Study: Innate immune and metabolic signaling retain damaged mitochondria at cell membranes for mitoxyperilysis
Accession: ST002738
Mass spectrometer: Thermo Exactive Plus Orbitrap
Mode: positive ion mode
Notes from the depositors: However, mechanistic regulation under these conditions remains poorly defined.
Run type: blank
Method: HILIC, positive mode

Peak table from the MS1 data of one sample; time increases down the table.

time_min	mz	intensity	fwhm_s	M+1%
4.20	223.169	5.6e5	38	-
4.20	279.194	4.9e5	35	-
4.20	165.127	4.6e5	47	-
4.20	203.143	4.4e5	24	-
4.20	225.148	4.1e5	54	-
4.20	290.195	4.1e5	12	-
4.20	219.138	3.9e5	21	-
4.20	346.221	3.7e5	21	-
4.20	263.164	3.5e5	35	-
4.20	297.169	2.9e5	26	-
4.20	257.174	2.2e5	35	-
4.20	247.132	2.2e5	9	-
4.20	463.289	1.8e5	12	-
4.24	74.060	1.7e6	16	-
4.24	127.075	1.3e6	16	-
4.24	237.169	9.7e5	9	-
4.24	289.200	9.6e5	14	-
4.24	161.117	9.1e5	16	-
4.24	185.117	8.7e5	14	-
4.24	221.105	8.2e5	9	-
4.24	329.192	8.2e5	12	-
4.24	287.146	7.2e5	19	-
4.24	364.232	6.5e5	19	-
4.24	223.132	6.1e5	24	-
4.24	307.211	4.5e5	14	-
4.24	205.122	3.7e5	31	-
4.24	184.169	3.7e5	19	-
4.24	209.117	3.3e5	38	-
4.24	191.179	2.5e5	33	-
4.24	73.028	2.5e5	23	-
4.24	425.774	2.1e5	9	-
4.28	99.080	1.3e6	44	-
4.28	195.138	1.2e6	45	12
4.28	135.117	9.5e5	45	-
4.28	177.127	9.4e5	19	-
4.28	255.158	8.8e5	14	-
4.28	313.200	8.0e5	9	-
4.28	217.119	6.7e5	14	-
4.28	405.284	5.9e5	9	-
4.28	159.117	4.9e5	24	-
4.28	103.075	4.6e5	14	-
4.28	207.159	4.6e5	16	-
4.28	229.143	4.4e5	42	-
4.28	241.143	4.2e5	14	-
4.28	311.184	4.1e5	42	-
4.28	109.065	3.7e5	28	-
4.28	281.174	3.6e5	28	-
4.28	141.127	3.2e5	40	-
4.28	277.179	2.9e5	52	-
4.28	374.253	2.6e5	23	-
4.28	217.158	2.5e5	33	-
4.28	175.148	2.5e5	33	-
4.28	362.253	2.2e5	21	-
4.28	205.158	1.9e5	40	-
4.28	205.195	1.5e5	28	-
4.28	225.112	1.5e5	19	-
4.32	173.117	1.4e6	17	-
4.32	179.106	1.3e6	24	13
4.32	302.195	1.2e6	14	-
4.32	157.086	1.1e6	42	-
4.32	153.091	1.1e6	45	-
4.32	257.138	1.1e6	9	-
4.32	269.174	1.0e6	14	-
4.32	163.112	9.5e5	21	-
4.32	272.149	9.4e5	7	-
4.32	193.122	8.7e5	24	-
4.32	257.185	8.5e5	9	-
4.32	209.153	8.4e5	33	-
4.32	133.086	7.7e5	14	-
4.32	224.149	6.5e5	14	-
4.32	179.143	5.9e5	42	-
4.32	136.112	5.8e5	12	-
4.32	149.060	5.8e5	12	-
4.32	285.216	5.5e5	12	-
4.32	133.101	5.3e5	49	-
4.32	268.175	5.0e5	19	-
4.32	326.216	4.9e5	14	-
4.32	341.195	4.9e5	24	-
4.32	269.185	4.8e5	7	-
4.32	463.326	4.7e5	9	-
4.32	285.169	4.7e5	24	-
4.32	265.200	4.4e5	14	-
4.32	404.263	4.4e5	19	-
4.32	376.232	4.2e5	21	-
4.32	376.268	4.0e5	14	-
4.32	167.143	3.9e5	47	-
4.32	311.221	3.6e5	16	-
4.32	235.132	3.4e5	26	-
4.32	184.133	3.3e5	12	-
4.32	327.216	2.9e5	33	-
4.32	335.221	2.8e5	45	-
4.32	265.143	2.8e5	23	-
4.32	181.086	2.5e5	33	-
4.32	293.210	2.5e5	38	-
4.32	243.159	2.4e5	19	-
4.32	293.174	2.3e5	28	-
4.32	307.189	2.3e5	52	-
4.32	222.148	2.2e5	19	-
4.32	418.279	2.2e5	12	-
4.32	369.226	2.0e5	54	-
4.32	383.242	2.0e5	28	-
4.32	380.227	2.0e5	26	-
4.32	371.242	2.0e5	14	-
4.32	241.179	1.9e5	28	-
4.32	279.121	1.9e5	16	-
4.32	233.153	1.8e5	40	-
4.32	351.216	1.6e5	33	-
4.32	215.143	1.5e5	28	-
4.32	191.106	1.4e5	28	-
4.36	239.127	1.3e6	12	-
4.36	348.237	1.1e6	17	-
4.36	203.106	9.3e5	14	-
4.36	221.117	5.7e5	12	-
4.36	233.117	4.7e5	16	-
4.36	288.216	3.3e5	12	-
4.36	189.127	2.2e5	42	-
4.36	165.164	2.0e5	40	-
4.36	263.200	1.5e5	14	-
4.40	325.200	9.9e5	17	-
4.40	251.148	9.6e5	23	-
4.40	102.055	7.4e5	12	-
4.40	161.096	3.8e5	17	-
4.40	72.081	1.0e5	24	-
4.44	158.096	1.6e6	10	-
4.44	211.133	1.5e6	42	14
4.44	111.080	1.5e6	40	-
4.44	199.133	1.2e6	12	-
4.44	236.185	1.1e6	7	-
4.44	123.117	9.7e5	40	13
4.44	288.180	8.9e5	12	-
4.44	151.112	7.5e5	47	-
4.44	127.112	6.7e5	35	-
4.44	221.153	6.1e5	35	-
4.44	260.149	5.9e5	12	-
4.44	743.430	5.8e5	10	-
4.44	513.808	5.8e5	12	56
4.44	223.146	5.2e5	21	-
4.44	125.060	4.9e5	35	-
4.44	315.177	4.8e5	9	-
4.44	147.117	4.5e5	42	-
4.44	161.132	4.5e5	40	-
4.44	353.231	4.1e5	28	-
4.44	214.143	3.8e5	14	-
4.44	300.180	3.7e5	9	-
4.44	164.107	3.5e5	12	-
4.44	200.164	3.3e5	33	-
4.44	372.219	3.3e5	12	-
4.44	128.070	3.3e5	19	-
4.44	330.190	3.3e5	16	-
4.44	149.096	3.3e5	44	-
4.44	316.211	3.1e5	26	-
4.44	181.158	2.4e5	49	-
4.44	140.115	2.1e5	33	-
4.44	406.279	1.9e5	17	-
4.44	145.101	1.7e5	38	-
4.44	87.080	1.7e5	12	-
4.44	420.258	1.6e5	19	-
4.44	102.128	1.6e5	47	-
4.44	88.112	1.3e5	14	-
4.48	298.200	1.2e6	12	-
4.48	165.091	9.1e5	19	-
4.48	286.164	7.7e5	9	-
4.48	251.127	5.3e5	12	-
4.48	192.174	4.4e5	9	-
4.48	229.191	3.9e5	12	-
4.48	313.236	2.6e5	12	-
4.48	247.132	1.7e5	14	-
4.48	227.200	1.4e5	19	-
4.52	119.085	1.4e6	28	-
4.52	183.101	1.1e6	12	-
4.52	271.201	9.2e5	14	-
4.52	306.190	4.3e5	12	-
4.52	113.096	4.1e5	47	-
4.52	216.159	4.1e5	14	-
4.52	173.081	2.9e5	12	-
4.52	126.091	1.8e5	14	-
4.56	281.185	1.3e6	9	-
4.56	229.154	1.2e6	9	-
4.56	280.211	1.2e6	9	-
4.56	182.154	6.2e5	7	-
4.56	159.101	5.4e5	9	-
4.56	169.133	4.4e5	14	-
4.56	173.128	4.3e5	9	-
4.56	334.221	3.4e5	16	-
4.56	520.816	2.4e5	16	-
4.56	392.227	2.1e5	21	-
4.56	336.237	1.7e5	12	-
4.56	138.099	1.4e5	16	-
4.59	140.107	1.5e6	9	-
4.59	112.087	1.4e6	12	-
4.59	82.048	9.2e5	14	-
4.59	87.092	8.5e5	23	-
4.59	85.065	4.2e5	49	-
4.59	96.055	4.0e5	16	-
4.59	82.065	3.6e5	7	-
4.59	83.049	2.8e5	16	-
4.59	79.029	2.7e5	16	-
4.59	178.159	2.5e5	9	-
4.59	111.066	2.4e5	16	-
4.59	66.034	2.3e5	16	-
